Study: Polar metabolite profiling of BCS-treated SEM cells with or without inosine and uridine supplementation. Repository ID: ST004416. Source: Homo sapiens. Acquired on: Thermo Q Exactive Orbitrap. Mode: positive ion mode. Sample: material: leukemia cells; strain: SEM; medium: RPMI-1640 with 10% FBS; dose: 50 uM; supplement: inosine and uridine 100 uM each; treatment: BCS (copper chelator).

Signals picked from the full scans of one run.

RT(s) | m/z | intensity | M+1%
497 | 255.058 | 1.4e5 | -
498 | 159.029 | 7.0e5 | -
498 | 567.056 | 4.5e5 | -
498 | 253.091 | 4.4e5 | -
498 | 347.071 | 4.3e5 | -
498 | 461.016 | 3.5e5 | -
498 | 257.076 | 3.0e5 | -
498 | 147.030 | 2.4e5 | -
498 | 213.122 | 1.9e5 | -
498 | 134.045 | 1.8e5 | -
498 | 91.058 | 1.7e5 | -
498 | 312.092 | 1.4e5 | -
498 | 395.994 | 1.1e5 | -
500 | 743.088 | 6.5e5 | 33
500 | 435.019 | 5.1e5 | -
500 | 293.097 | 3.9e5 | -
500 | 324.092 | 3.6e5 | -
500 | 345.042 | 3.5e5 | -
500 | 742.091 | 3.4e5 | -
500 | 433.094 | 3.3e5 | -
500 | 393.081 | 2.6e5 | -
500 | 240.047 | 2.6e5 | -
500 | 321.092 | 2.5e5 | -
500 | 320.060 | 2.0e5 | -
500 | 303.118 | 2.0e5 | -
500 | 413.037 | 1.8e5 | -
500 | 329.047 | 1.7e5 | -
500 | 218.995 | 1.5e5 | -
500 | 758.080 | 1.5e5 | -
501 | 342.102 | 7.4e5 | -
501 | 87.044 | 5.8e5 | -
501 | 166.071 | 4.9e5 | -
501 | 173.056 | 4.3e5 | -
501 | 206.066 | 4.0e5 | -
501 | 98.984 | 3.5e5 | -
501 | 375.052 | 3.4e5 | -
501 | 145.097 | 3.4e5 | -
501 | 340.087 | 2.8e5 | -
501 | 477.082 | 2.4e5 | -
501 | 633.067 | 2.3e5 | -
501 | 415.083 | 2.2e5 | -
501 | 154.050 | 2.1e5 | -
501 | 165.087 | 1.9e5 | -
501 | 277.074 | 1.8e5 | -
501 | 133.101 | 1.6e5 | -
501 | 680.478 | 1.5e5 | -
501 | 405.099 | 1.4e5 | -
501 | 431.059 | 1.4e5 | -
501 | 272.043 | 1.4e5 | -
501 | 315.011 | 9.6e4 | -
502 | 375.040 | 8.1e5 | -
502 | 245.076 | 5.0e5 | -
502 | 268.102 | 4.7e5 | -
502 | 347.058 | 4.5e5 | -
502 | 416.067 | 4.1e5 | -
502 | 323.060 | 2.6e5 | -
502 | 430.064 | 2.6e5 | -
502 | 400.016 | 2.3e5 | -
503 | 294.081 | 7.9e5 | -
503 | 88.039 | 7.0e5 | -
503 | 551.073 | 5.4e5 | 37
503 | 291.068 | 3.5e5 | -
503 | 157.061 | 2.6e5 | -
504 | 301.053 | 3.2e5 | -
504 | 71.072 | 1.6e5 | -
505 | 74.023 | 5.8e5 | -
505 | 134.058 | 3.2e5 | -
505 | 70.029 | 1.6e5 | -
508 | 227.102 | 2.1e5 | -
509 | 155.042 | 6.6e5 | -
509 | 507.113 | 4.1e5 | -
509 | 80.049 | 4.0e5 | -
509 | 119.085 | 2.5e5 | -
509 | 420.071 | 2.4e5 | -
510 | 222.029 | 6.6e5 | -
510 | 107.065 | 6.1e5 | -
510 | 153.071 | 6.1e5 | -
510 | 153.077 | 5.8e5 | -
510 | 331.069 | 5.5e5 | -
510 | 172.060 | 4.6e5 | -
510 | 130.090 | 4.5e5 | -
510 | 71.073 | 4.2e5 | -
510 | 130.059 | 3.9e5 | -
510 | 384.114 | 2.9e5 | -
510 | 75.031 | 2.4e5 | -
510 | 160.060 | 2.4e5 | -
510 | 166.026 | 2.3e5 | -
511 | 148.070 | 7.8e5 | -
511 | 85.028 | 7.8e5 | -
511 | 148.050 | 6.5e5 | -
511 | 339.107 | 5.5e5 | -
511 | 148.048 | 4.3e5 | -
511 | 166.062 | 3.1e5 | -
511 | 395.160 | 3.0e5 | -
511 | 566.105 | 2.8e5 | -
511 | 664.460 | 2.4e5 | -
512 | 187.080 | 4.0e5 | -
512 | 389.121 | 3.3e5 | -
513 | 89.055 | 6.9e5 | -
513 | 130.057 | 4.8e5 | -
513 | 148.043 | 3.2e5 | -
513 | 131.056 | 3.2e5 | -
513 | 148.074 | 3.1e5 | -
513 | 184.049 | 3.0e5 | -
513 | 80.973 | 2.9e5 | -
513 | 426.103 | 2.8e5 | -
513 | 355.067 | 2.8e5 | -
513 | 79.043 | 2.7e5 | -
513 | 576.410 | 2.3e5 | -
513 | 130.062 | 1.8e5 | -
514 | 184.102 | 4.7e5 | -
514 | 184.095 | 3.6e5 | -
514 | 411.076 | 2.7e5 | -
514 | 268.102 | 2.0e5 | -
516 | 184.108 | 2.5e5 | -
517 | 427.099 | 7.8e5 | -
517 | 184.091 | 4.7e5 | -
517 | 186.052 | 4.4e5 | -
517 | 281.061 | 3.7e5 | -
517 | 399.130 | 2.2e5 | -
517 | 138.055 | 1.7e5 | -
518 | 83.060 | 5.9e5 | -
518 | 415.008 | 3.2e5 | -
518 | 198.053 | 2.7e5 | -
518 | 309.226 | 2.6e5 | -
519 | 184.051 | 3.2e5 | -
519 | 810.598 | 2.4e5 | -
519 | 130.123 | 2.4e5 | -
519 | 746.604 | 1.8e5 | -
519 | 442.037 | 1.8e5 | -
519 | 746.567 | 1.7e5 | -
519 | 350.071 | 1.4e5 | -
520 | 88.039 | 7.1e5 | -
520 | 691.137 | 5.6e5 | -
520 | 291.068 | 3.1e5 | -
520 | 345.105 | 2.5e5 | -
520 | 120.044 | 2.1e5 | -
520 | 158.045 | 1.8e5 | -
520 | 630.082 | 1.5e5 | -
520 | 813.683 | 1.3e5 | -
521 | 710.116 | 5.1e5 | -
521 | 176.055 | 3.5e5 | -
521 | 92.046 | 2.8e5 | -
521 | 460.203 | 2.5e5 | -
521 | 620.435 | 2.0e5 | -
521 | 178.159 | 1.9e5 | -
521 | 242.066 | 1.7e5 | -
521 | 177.033 | 1.6e5 | -
521 | 297.134 | 1.3e5 | -
521 | 72.044 | 7.6e4 | -
522 | 148.013 | 3.4e5 | -
522 | 663.452 | 2.8e5 | -
522 | 298.096 | 2.8e5 | -
522 | 430.036 | 1.9e5 | -
522 | 113.071 | 1.7e5 | -
522 | 163.112 | 9.5e4 | -
522 | 414.122 | 8.3e4 | -
524 | 309.078 | 6.6e5 | -
524 | 147.091 | 1.9e5 | -
524 | 377.166 | 1.8e5 | -
524 | 680.478 | 1.6e5 | -
524 | 504.767 | 1.6e5 | -
524 | 340.988 | 1.5e5 | -
524 | 126.266 | 1.4e5 | -
524 | 703.574 | 1.2e5 | -
524 | 76.458 | 1.1e5 | -
525 | 184.009 | 7.8e5 | -
525 | 530.055 | 4.3e5 | 24
525 | 114.055 | 1.5e5 | -
525 | 505.370 | 1.4e5 | -
525 | 209.154 | 1.3e5 | -
525 | 526.431 | 1.1e5 | -
525 | 290.268 | 1.0e5 | -
526 | 376.026 | 2.9e5 | -
526 | 543.026 | 2.2e5 | -
526 | 488.358 | 1.9e5 | -
526 | 356.086 | 1.5e5 | -
526 | 708.487 | 1.4e5 | -
526 | 420.318 | 1.3e5 | -
526 | 164.091 | 1.2e5 | -
526 | 199.144 | 1.2e5 | -
526 | 135.048 | 1.1e5 | -
526 | 101.115 | 8.9e4 | -
527 | 86.096 | 4.8e5 | -
527 | 532.384 | 2.2e5 | -
527 | 121.045 | 1.7e5 | -
527 | 444.331 | 1.6e5 | -
527 | 130.011 | 1.5e5 | -
527 | 245.077 | 1.4e5 | -
527 | 170.092 | 1.3e5 | -
527 | 292.102 | 1.2e5 | -
527 | 83.085 | 7.2e4 | -
528 | 180.087 | 8.1e5 | -
528 | 357.038 | 2.5e5 | -
528 | 272.999 | 1.9e5 | -
528 | 716.154 | 1.6e5 | -
528 | 134.117 | 1.4e5 | -
528 | 81.045 | 1.2e5 | -
528 | 71.939 | 1.2e5 | -
529 | 80.973 | 1.9e5 | -
529 | 364.072 | 1.5e5 | -
529 | 382.097 | 1.3e5 | -
529 | 96.044 | 1.2e5 | -
529 | 100.039 | 8.4e4 | -
531 | 92.046 | 4.5e5 | -
531 | 184.089 | 4.2e5 | -
531 | 378.068 | 2.5e5 | -
531 | 214.180 | 2.1e5 | -
531 | 448.047 | 1.8e5 | -
531 | 358.367 | 1.1e5 | -
531 | 110.027 | 9.9e4 | -
531 | 77.027 | 8.1e4 | -
532 | 315.079 | 3.6e5 | -
532 | 345.034 | 3.4e5 | -
532 | 310.112 | 3.2e5 | -
532 | 250.998 | 1.6e5 | -
532 | 175.025 | 1.4e5 | -
532 | 155.010 | 9.7e4 | -
533 | 477.082 | 2.9e5 | -
533 | 438.378 | 2.1e5 | -
533 | 321.044 | 1.9e5 | -
533 | 218.066 | 1.0e5 | -
534 | 409.076 | 3.7e5 | -
534 | 270.102 | 2.3e5 | -
534 | 336.139 | 2.1e5 | -
534 | 128.071 | 1.4e5 | -
534 | 283.078 | 1.3e5 | -
534 | 462.092 | 9.4e4 | -
534 | 398.081 | 7.6e4 | -
535 | 584.145 | 7.1e5 | 24
535 | 454.118 | 6.7e5 | 19
535 | 215.016 | 2.0e5 | -
535 | 138.054 | 1.6e5 | -
535 | 184.103 | 1.6e5 | -
535 | 151.096 | 1.4e5 | -
535 | 379.020 | 1.3e5 | -
535 | 270.148 | 1.3e5 | -
535 | 264.054 | 1.3e5 | -
535 | 360.149 | 1.3e5 | -
535 | 399.012 | 1.2e5 | -
536 | 489.114 | 7.4e5 | 16
536 | 261.060 | 4.6e5 | -
536 | 298.039 | 3.2e5 | -
536 | 329.047 | 2.0e5 | -
536 | 263.002 | 1.8e5 | -
536 | 164.143 | 1.6e5 | -
536 | 347.071 | 1.6e5 | -
536 | 422.337 | 1.2e5 | -
536 | 123.092 | 1.2e5 | -
536 | 569.146 | 1.2e5 | -
536 | 542.135 | 1.0e5 | -
536 | 70.065 | 9.6e4 | -
536 | 148.050 | 8.1e4 | -
537 | 463.088 | 4.5e5 | 21
537 | 279.070 | 3.6e5 | -
537 | 475.048 | 3.1e5 | -
537 | 221.003 | 2.2e5 | -
537 | 320.073 | 2.2e5 | -
537 | 275.135 | 2.1e5 | -
537 | 199.021 | 1.8e5 | -
537 | 393.082 | 1.6e5 | -
537 | 382.042 | 1.3e5 | -
537 | 129.066 | 1.3e5 | -
537 | 602.156 | 1.3e5 | -
537 | 305.086 | 1.1e5 | -
537 | 193.159 | 1.1e5 | -
537 | 272.980 | 1.0e5 | -
537 | 371.315 | 1.0e5 | -
539 | 114.091 | 3.1e5 | -
539 | 331.065 | 1.9e5 | -
539 | 251.185 | 1.7e5 | -
539 | 238.092 | 1.3e5 | -
539 | 814.628 | 1.2e5 | -
539 | 548.504 | 8.2e4 | -
540 | 263.049 | 1.7e5 | -
540 | 491.032 | 1.5e5 | -
540 | 208.169 | 1.1e5 | -
540 | 317.026 | 1.0e5 | -
540 | 175.148 | 9.8e4 | -
540 | 118.065 | 9.8e4 | -
540 | 388.253 | 7.2e4 | -
541 | 301.052 | 7.9e5 | 13
541 | 131.118 | 7.6e5 | -
541 | 325.042 | 4.1e5 | -
541 | 205.081 | 3.0e5 | -
541 | 403.304 | 2.1e5 | -
541 | 400.253 | 1.7e5 | -
541 | 407.081 | 1.1e5 | -
541 | 414.104 | 1.1e5 | -
541 | 242.066 | 8.8e4 | -
542 | 302.086 | 2.8e5 | -
542 | 762.592 | 2.1e5 | -
542 | 315.174 | 1.2e5 | -
542 | 314.146 | 1.0e5 | -
542 | 433.330 | 9.6e4 | -
542 | 216.195 | 9.2e4 | -
542 | 153.091 | 9.1e4 | -
542 | 128.107 | 7.8e4 | -
543 | 340.027 | 2.2e5 | -
543 | 163.075 | 1.6e5 | -
543 | 428.139 | 1.5e5 | -
543 | 445.382 | 1.2e5 | -
543 | 290.240 | 8.4e4 | -
544 | 212.043 | 2.8e5 | -
544 | 420.319 | 1.1e5 | -
544 | 450.004 | 8.9e4 | -
546 | 405.009 | 3.7e5 | -
546 | 245.194 | 1.5e5 | -
546 | 213.159 | 1.1e5 | -
547 | 652.051 | 1.9e5 | -
547 | 256.175 | 1.2e5 | -
547 | 172.141 | 1.2e5 | -
547 | 230.175 | 1.1e5 | -
547 | 796.619 | 1.0e5 | -
547 | 158.117 | 8.0e4 | -
548 | 247.092 | 6.6e5 | -
548 | 321.092 | 5.0e5 | -
548 | 625.114 | 4.7e5 | -
548 | 86.096 | 3.3e5 | -
548 | 148.054 | 2.9e5 | -
548 | 422.035 | 2.8e5 | -
548 | 721.505 | 2.4e5 | -
548 | 148.055 | 2.1e5 | -
548 | 129.102 | 1.8e5 | -
548 | 320.108 | 1.7e5 | -
548 | 167.082 | 1.6e5 | -
548 | 409.089 | 1.2e5 | -
548 | 438.221 | 1.1e5 | -
548 | 245.076 | 1.1e5 | -
548 | 134.081 | 1.0e5 | -
549 | 436.108 | 1.7e5 | -
549 | 188.091 | 1.7e5 | -
549 | 392.118 | 1.3e5 | -
549 | 202.180 | 1.2e5 | -
549 | 96.044 | 1.1e5 | -
550 | 335.058 | 6.8e5 | -
550 | 144.065 | 6.7e5 | -
550 | 308.097 | 2.4e5 | -
550 | 324.058 | 2.4e5 | -
550 | 150.027 | 1.8e5 | -
550 | 758.566 | 1.4e5 | -
550 | 734.567 | 1.4e5 | -
550 | 426.123 | 1.4e5 | -
551 | 280.136 | 6.9e5 | -
551 | 450.018 | 3.6e5 | -
551 | 615.153 | 2.0e5 | -
551 | 184.093 | 1.6e5 | -
551 | 260.052 | 1.6e5 | -
551 | 774.597 | 9.4e4 | -
552 | 313.143 | 4.2e5 | -
552 | 320.060 | 3.7e5 | -
552 | 126.055 | 2.1e5 | -
552 | 413.021 | 1.1e5 | -
552 | 283.175 | 1.1e5 | -
552 | 763.598 | 7.7e4 | -
554 | 412.088 | 3.7e5 | -
554 | 178.123 | 2.7e5 | -
554 | 276.118 | 2.4e5 | -
554 | 417.044 | 2.4e5 | -
554 | 255.064 | 2.3e5 | -
554 | 243.049 | 2.0e5 | -
554 | 277.055 | 1.8e5 | -
554 | 198.149 | 1.6e5 | -
554 | 347.097 | 1.5e5 | -
554 | 190.050 | 1.1e5 | -
554 | 128.143 | 1.1e5 | -
554 | 415.083 | 1.1e5 | -
555 | 325.076 | 6.8e5 | -
555 | 365.105 | 4.7e5 | -
555 | 212.164 | 3.0e5 | -
555 | 194.085 | 2.0e5 | -
555 | 155.045 | 1.8e5 | -
555 | 209.154 | 1.4e5 | -
555 | 197.044 | 1.0e5 | -
556 | 442.118 | 1.8e5 | -
556 | 295.211 | 1.5e5 | -
556 | 449.090 | 1.2e5 | -
556 | 301.066 | 1.2e5 | -
556 | 127.039 | 1.0e5 | -
556 | 438.095 | 1.0e5 | -
557 | 307.065 | 7.3e5 | -
557 | 184.141 | 6.2e5 | -
557 | 348.070 | 4.0e5 | -
557 | 424.089 | 2.0e5 | -
557 | 197.055 | 1.7e5 | -
557 | 123.100 | 1.6e5 | -
557 | 148.067 | 1.5e5 | -
557 | 218.066 | 1.5e5 | -
557 | 167.034 | 1.3e5 | -
557 | 91.054 | 1.3e5 | -
557 | 481.099 | 1.3e5 | -
557 | 126.018 | 1.2e5 | -
557 | 196.060 | 1.1e5 | -
557 | 410.128 | 1.0e5 | -
557 | 182.081 | 9.3e4 | -
557 | 414.123 | 8.3e4 | -
558 | 233.065 | 6.4e5 | -
558 | 128.034 | 5.7e5 | -
558 | 263.076 | 5.5e5 | -
558 | 215.055 | 4.8e5 | -
